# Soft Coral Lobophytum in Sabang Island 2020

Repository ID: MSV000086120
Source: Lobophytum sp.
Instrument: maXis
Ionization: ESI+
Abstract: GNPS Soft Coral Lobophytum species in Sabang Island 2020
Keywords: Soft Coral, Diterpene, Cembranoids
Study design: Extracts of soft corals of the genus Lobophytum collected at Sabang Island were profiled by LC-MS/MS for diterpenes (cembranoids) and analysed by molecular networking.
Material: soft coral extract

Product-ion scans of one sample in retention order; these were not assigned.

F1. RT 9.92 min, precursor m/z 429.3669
very strong [> 60 %]: 165.0683 | medium [5–25 %]: 191.0867	163.0888	177.0685	205.1039	429.3627	149.0723	166.0726	201.1076	219.1216	427.2986	247.1530	427.1976	133.0759	175.0910	135.0524 | weak [≤ 5 %]: 206.1073	233.1353	203.0879	173.1108

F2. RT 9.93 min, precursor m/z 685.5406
very strong [> 60 %]: 137.0346 | strong [25–60 %]: 683.4855	432.2474 | medium [5–25 %]: 368.2443	682.5953	411.2828	336.3150	109.0713	203.0849	433.2668	175.0518	319.1740	123.0888	107.0558	683.9663	271.1552	149.1081	682.4662	177.0673	189.0736	624.4890	205.1382	123.0157	257.2092	138.0382	325.2672	175.1254	177.1454	215.0850	409.2892	683.5764	133.0737	163.0536	542.4842	412.2799	203.1613

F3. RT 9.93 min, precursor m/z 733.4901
very strong [> 60 %]: 733.4869 | strong [25–60 %]: 730.5261	731.5277 | medium [5–25 %]: 673.4655	279.0740	297.0858	451.2788	674.4706	261.0618	561.3375 | weak [≤ 5 %]: 449.2605	383.3627	353.1502	207.0824	452.2879	235.0815	618.4022	184.0531	621.3613	187.0551	251.0760	675.4678	731.6076	449.2082	619.4133	161.1086	135.0907	233.0647	361.2623	137.0338	237.0597	730.6048	698.4888	384.3676	239.0770	349.1836

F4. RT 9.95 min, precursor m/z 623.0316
very strong [> 60 %]: 623.0319	540.0042 | strong [25–60 %]: 477.9846	558.0148 | medium [5–25 %]: 393.9624	475.9890	455.9820	413.9698	541.0050	415.9660	331.9441	353.9475	351.9485	289.9324 | weak [≤ 5 %]: 478.9840	291.9259	457.9765	274.9177

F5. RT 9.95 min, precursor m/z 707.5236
very strong [> 60 %]: 707.5223 | strong [25–60 %]: 705.5090	451.2766 | medium [5–25 %]: 452.2766	449.2596 | weak [≤ 5 %]: 704.5311	422.3011	377.2002	643.5844	663.4572	633.4457	184.0519	450.2587	605.4510	642.5830

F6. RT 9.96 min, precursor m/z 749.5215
very strong [> 60 %]: 749.5203 | medium [5–25 %]: 497.3053	184.0525	493.2759 | weak [≤ 5 %]: 498.3094	746.6027	747.5251	494.2815	313.2596	314.2634	341.2085	475.3186	467.2780	581.4493	309.2299	389.3008	688.5283

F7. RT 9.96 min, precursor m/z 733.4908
very strong [> 60 %]: 733.4872 | strong [25–60 %]: 279.0739 | medium [5–25 %]: 731.5272	730.5304	297.0830	673.4664	184.0532	383.3608	239.0757	353.1505	674.4702	451.2779	233.0637	621.3617 | weak [≤ 5 %]: 561.3411	147.0911	449.2572	261.0586	321.3040	361.2621	237.0603	675.4871	622.3654	193.0665	251.0787	280.0774	335.1376	731.6345	307.1396	298.0930	133.0732	262.0626	207.0836	205.0692	376.2875	409.2191

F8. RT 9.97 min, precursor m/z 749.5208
very strong [> 60 %]: 749.5205 | medium [5–25 %]: 497.3073	184.0525	493.2718	498.3083 | weak [≤ 5 %]: 747.5201	746.6005	313.2631	746.5472	494.2799	747.6057	467.2726	465.2585	109.0733	239.2238	475.3249	583.4636	499.3127	579.4366	585.4250	95.0519	581.4524	185.0587	325.2049	689.5037	189.0693	688.5602	582.4679	745.6097

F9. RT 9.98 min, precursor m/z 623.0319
very strong [> 60 %]: 623.0317	540.0045 | strong [25–60 %]: 477.9846	558.0162 | medium [5–25 %]: 393.9629	455.9832	475.9909	415.9688	413.9706	541.0034	331.9419	457.9757	351.9505	289.9326 | weak [≤ 5 %]: 478.9822	125.9665	333.9376

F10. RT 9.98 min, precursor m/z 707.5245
very strong [> 60 %]: 707.5249 | strong [25–60 %]: 705.5058 | medium [5–25 %]: 451.2770	449.2651	704.5243	450.2607	452.2823 | weak [≤ 5 %]: 663.4492	495.2569	357.1945	633.4599	246.1386	322.1633	184.0548	605.4529	279.0727	448.2471	161.1099	551.3326	163.9850	704.4287	642.5852	321.1631	571.4785	647.4735

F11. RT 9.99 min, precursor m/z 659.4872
very strong [> 60 %]: 659.4867 | strong [25–60 %]: 403.2391 | medium [5–25 %]: 343.2150	404.2416	599.4647	657.5076	657.4621 | weak [≤ 5 %]: 656.4910	600.4719	344.2166	520.5084	405.2419

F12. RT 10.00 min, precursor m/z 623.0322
very strong [> 60 %]: 623.0333	540.0046 | strong [25–60 %]: 477.9849	558.0146 | medium [5–25 %]: 393.9627	475.9906	455.9836	413.9699	331.9447	415.9667	541.0094	289.9321	351.9531	457.9776 | weak [≤ 5 %]: 395.9594	411.9728	621.4475	269.9240	559.0193	291.9250	329.9474	416.9593	353.9487	287.9387	373.9587	125.9648

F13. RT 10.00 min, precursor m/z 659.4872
very strong [> 60 %]: 659.4874	403.2393 | medium [5–25 %]: 343.2148	404.2411	599.4604	657.5112	657.4594 | weak [≤ 5 %]: 600.4653	656.4918	657.3737

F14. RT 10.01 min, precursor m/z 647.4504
very strong [> 60 %]: 647.4505 | medium [5–25 %]: 352.3122	535.3198	520.5049	502.4933	536.3257	581.4500	353.3168 | weak [≤ 5 %]: 264.2544	644.4935	416.3119	645.5019	501.4870	423.1913	229.0542	519.4938	108.0181	334.2988	503.4994	582.4518	280.2516	211.0421	645.4638	521.5076	265.2587	424.2030	281.2544	359.2081	537.3282	504.4968	417.3167	360.2106	193.0309	325.2039	587.4346	522.5134

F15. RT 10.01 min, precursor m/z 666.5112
very strong [> 60 %]: 666.5103 | strong [25–60 %]: 438.2960	602.5128 | medium [5–25 %]: 374.2935	603.5195	439.3002	355.2171	611.4651 | weak [≤ 5 %]: 375.2991	147.9879	560.4938	663.5007	558.4833	253.0568	540.4717	137.0330	664.5076	604.5176	542.4845	531.4738	440.3083	559.4879	445.3959	152.0441	411.2821	177.0689

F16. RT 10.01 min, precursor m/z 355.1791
very strong [> 60 %]: 355.1775 | medium [5–25 %]: 353.1505	184.8719	181.0645	159.0948 | weak [≤ 5 %]: 281.1657

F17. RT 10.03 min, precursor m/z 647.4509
very strong [> 60 %]: 647.4501 | medium [5–25 %]: 535.3211	352.3117	520.5063	536.3251 | weak [≤ 5 %]: 502.4964	264.2542	416.3130	537.3339	108.0183	645.5005	423.1924	644.4592	280.2498	501.4851	519.4924	591.3878	353.3119	521.5073	213.0589	581.4515	334.3003	589.4415	503.4986	582.4640	262.2354	121.0712	263.2424	479.2484

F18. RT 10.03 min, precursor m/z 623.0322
very strong [> 60 %]: 623.0320	540.0031 | strong [25–60 %]: 558.0146	477.9850 | medium [5–25 %]: 475.9881	455.9821	393.9639	413.9714	331.9433	415.9685	367.1819	541.0078	351.9515	323.1870	369.1948	457.9797	395.9592 | weak [≤ 5 %]: 353.9464	287.9369	262.2364	311.9356

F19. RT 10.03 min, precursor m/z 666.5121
very strong [> 60 %]: 666.5106 | strong [25–60 %]: 438.2973	602.5130 | medium [5–25 %]: 355.2144	374.2960	611.4634	612.5005	603.5104	439.2999	147.9911	375.2997	253.0565	137.0349	560.5012	440.2931 | weak [≤ 5 %]: 181.0299	558.4782	251.1789	663.4897	542.4963	663.4507	236.1460	352.3105	622.0296	522.5229	177.0692	222.1368	540.4650	613.4958	411.2869	664.4744	664.4292	137.1062	129.9710	411.2424	152.0437

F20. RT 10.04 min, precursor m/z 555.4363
very strong [> 60 %]: 555.4363 | strong [25–60 %]: 299.1858	553.4215	552.6156 | medium [5–25 %]: 296.3201	552.4269	325.2014	553.6100	300.1934	131.0581	223.0458	301.1670	497.3912	553.2748	198.1004	324.1909	223.0746	145.0750	297.2126	81.0374	171.0926	193.0644	105.0380	274.2359	355.0608	139.0452	125.0285	177.0672	283.1877	216.9062	284.9987	179.0477	185.1167	175.1237	173.1103	205.1078

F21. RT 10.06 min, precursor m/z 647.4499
very strong [> 60 %]: 647.4500 | medium [5–25 %]: 535.3208	502.4935	520.5066	213.0578	264.2542 | weak [≤ 5 %]: 645.4988	536.3260	537.3367	521.5131	589.4429	423.1957	503.4981	644.4762	501.4842	581.4599	280.2525	591.3878	477.3156	519.4981	352.3170	579.4278	538.3371	424.1942	262.2390	167.0447	361.2238	159.0925	195.0462	336.3134	295.1563	121.0365	263.2402	359.2138	475.2906	149.1067

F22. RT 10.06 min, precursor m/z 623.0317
very strong [> 60 %]: 623.0319	540.0032 | strong [25–60 %]: 477.9855	558.0177	367.1793 | medium [5–25 %]: 455.9828	393.9651	475.9891	541.0064	415.9674	413.9701	262.2382	331.9428	351.9512	368.1839	353.9492 | weak [≤ 5 %]: 395.9571	478.9777	457.9806	621.4567	329.9457	289.9333

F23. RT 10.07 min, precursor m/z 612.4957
very strong [> 60 %]: 612.4959 | medium [5–25 %]: 609.4447	359.2122	610.4523 | weak [≤ 5 %]: 609.6699	354.1980	310.3027	355.2120	147.0934	355.1768	610.6950	361.2280	352.3907	343.2166	297.1708	295.1393	357.1886	609.3348	325.2096	133.0739	283.2546	339.1855	268.1201	301.1641	353.3864	610.5642	315.2375	281.1211	297.3222	610.6647	241.1830	357.2459	610.3381	172.9896	185.1141	327.1636

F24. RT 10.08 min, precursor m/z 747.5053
very strong [> 60 %]: 747.5042 | strong [25–60 %]: 184.0522	251.0749	744.5405 | medium [5–25 %]: 745.5425	687.4832	269.0891	205.0667	575.3517	688.5004	612.4962	635.3799 | weak [≤ 5 %]: 744.0548	223.0787	233.0646	684.5164	252.0793	576.3607	581.4543	603.5354	636.3820	633.4273	689.4919	743.5419	187.0562	463.2281	308.1446	253.0872	383.3599	632.4077	353.2972	579.4382	613.5088	515.3255	177.0685

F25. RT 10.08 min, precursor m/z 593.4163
very strong [> 60 %]: 337.1671 | medium [5–25 %]: 338.1716	593.4177 | weak [≤ 5 %]: 339.1784	591.4056

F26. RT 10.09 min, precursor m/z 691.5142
very strong [> 60 %]: 691.5140 | medium [5–25 %]: 628.5317	438.2953	374.2980	689.4852 | weak [≤ 5 %]: 411.2658	629.5355	688.5276	630.5373	689.4153	439.2971	434.2613	190.8797	145.0735	447.2431	355.1778	158.9409	579.4385	184.0539	115.0461	688.4757	359.1838	440.2897	375.2987	242.8375	251.2197	301.1576	402.3295	319.1764	381.1957	433.2477	175.1267	328.1669	161.1114	631.4796	325.2061

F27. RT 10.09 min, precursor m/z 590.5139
very strong [> 60 %]: 337.1677 | medium [5–25 %]: 338.1730	587.5472

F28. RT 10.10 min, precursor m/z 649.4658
very strong [> 60 %]: 647.4495 | strong [25–60 %]: 649.4667 | medium [5–25 %]: 646.5087	535.3239	213.0585	589.4459	503.4993	587.4299	423.1897	536.3215	537.3370	581.4542	313.1707 | weak [≤ 5 %]: 211.0437	521.5084

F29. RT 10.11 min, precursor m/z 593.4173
very strong [> 60 %]: 337.1674 | medium [5–25 %]: 338.1709	593.4171

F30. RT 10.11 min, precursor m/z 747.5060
very strong [> 60 %]: 747.5042 | strong [25–60 %]: 744.5415 | medium [5–25 %]: 745.5433	251.0758	184.0531	269.0886	687.4838	233.0645	688.4835	684.5176	575.3536 | weak [≤ 5 %]: 205.0692	635.3788	270.0877	308.1387	493.2962	632.4178	572.3937	515.3353	689.4957	744.0435	576.3577	685.5201	252.0778	627.4593	223.0790	573.3903	463.2222

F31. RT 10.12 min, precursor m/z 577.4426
very strong [> 60 %]: 577.4421 | medium [5–25 %]: 295.1766	323.1874	575.4633 | weak [≤ 5 %]: 535.3960	237.1287	324.1930	296.1801	325.2016	267.1953	319.2120	199.1292	574.4484	147.0912	326.2341	159.0946	107.0558	169.0794	211.1299	253.1250	145.0767	121.0746

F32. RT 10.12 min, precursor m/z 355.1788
very strong [> 60 %]: 355.1761 | medium [5–25 %]: 353.1641	95.0531	145.0725	181.0638	187.0154 | weak [≤ 5 %]: 296.1375

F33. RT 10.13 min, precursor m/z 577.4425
very strong [> 60 %]: 577.4427 | medium [5–25 %]: 295.1768 | weak [≤ 5 %]: 535.3929	323.1862	296.1794	237.1299	325.2029	575.4636	253.1259	536.3929	107.0550

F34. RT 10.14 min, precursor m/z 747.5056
very strong [> 60 %]: 747.5048 | strong [25–60 %]: 744.5405	745.5441	251.0766 | medium [5–25 %]: 269.0881	493.2887	184.0524	687.4863	684.5209	575.3530	433.2656	494.2904	689.5146	233.0652	688.4867	252.0794 | weak [≤ 5 %]: 270.0913	635.3740	685.5183	205.0674	632.4143	308.1394	187.0553	690.5173	223.0813	576.3608	465.2585	463.2223	572.3933	744.0476

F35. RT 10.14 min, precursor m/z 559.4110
very strong [> 60 %]: 559.4102 | medium [5–25 %]: 557.4474	307.1930	282.2637	107.0556	301.2007	145.0743	133.0742	159.0944	95.0537	197.1123	157.0786	275.1836 | weak [≤ 5 %]: 538.5159	147.0919	300.2745	171.0927	175.1264	119.0570	303.1827	81.0358	131.0586	105.0408	169.0791	264.2556	304.1822	225.1445	556.4348	91.0225	161.1095	213.1473	173.1093	305.1925	143.0595	135.0911	185.1129

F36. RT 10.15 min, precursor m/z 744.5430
very strong [> 60 %]: 744.5407 | strong [25–60 %]: 251.0761	184.0523	269.0888 | medium [5–25 %]: 742.5261	687.4877	684.5178	308.1371	493.2874	685.5213	741.5820	572.3939	205.0678	576.4944	742.5859	689.5074 | weak [≤ 5 %]: 433.2634	635.3788	575.3604	688.4843	252.0809	463.2255	632.4163	233.0619	630.3987	579.4390	309.1396	627.4558	290.1292	262.1274	189.0706	381.2227	185.0580	603.5302	311.1000	270.0909

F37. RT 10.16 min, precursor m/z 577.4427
very strong [> 60 %]: 577.4427 | medium [5–25 %]: 295.1764	325.2023 | weak [≤ 5 %]: 323.1845	296.1788	535.3937	575.4224	237.1317	321.1720	536.4028	211.1311	324.1907

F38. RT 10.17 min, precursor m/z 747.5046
very strong [> 60 %]: 744.5416	747.5038 | strong [25–60 %]: 745.5417	251.0757 | medium [5–25 %]: 184.0531	576.4929	684.5222	269.0889	632.4150	687.4880	308.1373	205.0652	685.5190	233.0658 | weak [≤ 5 %]: 577.5009	572.3955	744.0486

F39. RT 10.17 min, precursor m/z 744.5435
very strong [> 60 %]: 744.5419 | strong [25–60 %]: 251.0768 | medium [5–25 %]: 184.0520	576.4966	742.5252	269.0875	684.5204	632.4146	308.1372	687.4863	577.4972 | weak [≤ 5 %]: 205.0647	741.5916	233.0641	252.0810	685.5259	578.4955	688.4885	572.3962	741.5351	635.3802	262.1332	290.1279	463.2235	381.2217	682.5067	577.4293	306.1210	279.0734	311.1001	244.1198	575.3713	309.1408	223.0809	493.2937	633.4120

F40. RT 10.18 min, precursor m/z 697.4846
very strong [> 60 %]: 697.4843 | strong [25–60 %]: 694.5363 | medium [5–25 %]: 695.5385	630.5399	438.2963	381.2333	693.5278	637.4803	439.3010	374.2931 | weak [≤ 5 %]: 439.2407	440.2968	628.5200	107.0573	307.1889	358.2983	382.2375	679.5137	441.2931
